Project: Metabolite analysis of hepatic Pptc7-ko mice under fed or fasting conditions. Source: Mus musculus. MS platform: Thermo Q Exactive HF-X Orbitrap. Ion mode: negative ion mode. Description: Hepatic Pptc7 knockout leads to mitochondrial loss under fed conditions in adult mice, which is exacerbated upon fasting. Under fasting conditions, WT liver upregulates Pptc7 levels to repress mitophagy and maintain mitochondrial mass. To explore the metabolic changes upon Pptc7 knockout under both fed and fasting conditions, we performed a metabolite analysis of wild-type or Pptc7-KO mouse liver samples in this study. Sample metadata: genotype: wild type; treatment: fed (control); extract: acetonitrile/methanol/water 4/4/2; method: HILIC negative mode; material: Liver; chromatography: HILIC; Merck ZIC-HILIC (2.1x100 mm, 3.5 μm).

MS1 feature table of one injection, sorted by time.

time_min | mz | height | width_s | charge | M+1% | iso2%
2.32 | 135.9700 | 2.6e6 | 24 | - | - | -
2.32 | 135.0496 | 2.5e6 | 24 | - | - | -
2.32 | 174.9539 | 2.4e6 | 36 | - | - | -
2.32 | 85.0033 | 1.9e6 | 2 | - | - | -
2.32 | 297.0449 | 5.8e5 | 21 | - | - | -
2.33 | 122.9747 | 3.2e6 | 13 | - | - | -
2.33 | 112.0142 | 1.3e6 | 14 | - | - | -
2.33 | 173.9567 | 3.7e6 | 40 | - | - | -
2.33 | 119.9750 | 2.6e6 | 14 | - | - | -
2.33 | 513.5285 | 2.3e6 | 9 | 1 | 31 | -
2.33 | 515.0300 | 1.5e6 | 12 | - | - | -
2.33 | 315.9267 | 1.4e6 | 26 | - | - | -
2.33 | 249.0626 | 1.0e6 | 27 | - | - | -
2.33 | 516.8099 | 8.5e5 | 12 | 1 | 42 | 32
2.33 | 215.0415 | 8.4e5 | 11 | - | - | -
2.33 | 594.7883 | 7.3e5 | 13 | 1 | 41 | 32
2.33 | 396.8757 | 6.7e5 | 33 | - | - | -
2.33 | 456.8436 | 6.6e5 | 20 | - | - | -
2.33 | 514.0611 | 5.9e5 | 3 | - | - | -
2.34 | 517.2840 | 3.3e6 | 19 | 1 | 21 | -
2.34 | 392.9050 | 1.9e6 | 24 | 1 | 25 | -
2.34 | 414.8868 | 1.7e6 | 21 | 1 | 26 | 19
2.34 | 314.8732 | 1.6e6 | 59 | - | - | -
2.34 | 494.8279 | 1.6e6 | 32 | - | - | -
2.34 | 332.8837 | 1.5e6 | 44 | - | - | -
2.34 | 512.8380 | 1.5e6 | 30 | - | - | -
2.34 | 336.9095 | 1.4e6 | 13 | 1 | 17 | -
2.34 | 474.8532 | 1.4e6 | 34 | - | - | -
2.34 | 172.0355 | 1.3e6 | 12 | - | - | -
2.34 | 392.8504 | 1.2e6 | 34 | 1 | 29 | -
2.34 | 254.9062 | 1.2e6 | 62 | - | - | -
2.34 | 396.9306 | 1.2e6 | 20 | - | - | -
2.34 | 790.5389 | 7.5e5 | 14 | 1 | 50 | -
2.34 | 534.8193 | 7.3e5 | 11 | 1 | 34 | -
2.34 | 155.9460 | 6.7e5 | 28 | - | - | -
2.34 | 330.9016 | 6.0e5 | 16 | - | - | -
2.34 | 654.8086 | 5.2e5 | 11 | - | - | -
2.34 | 598.2906 | 4.9e5 | 15 | - | - | -
2.34 | 522.3294 | 4.7e5 | 15 | - | - | -
2.35 | 180.0328 | 2.3e6 | 18 | - | - | -
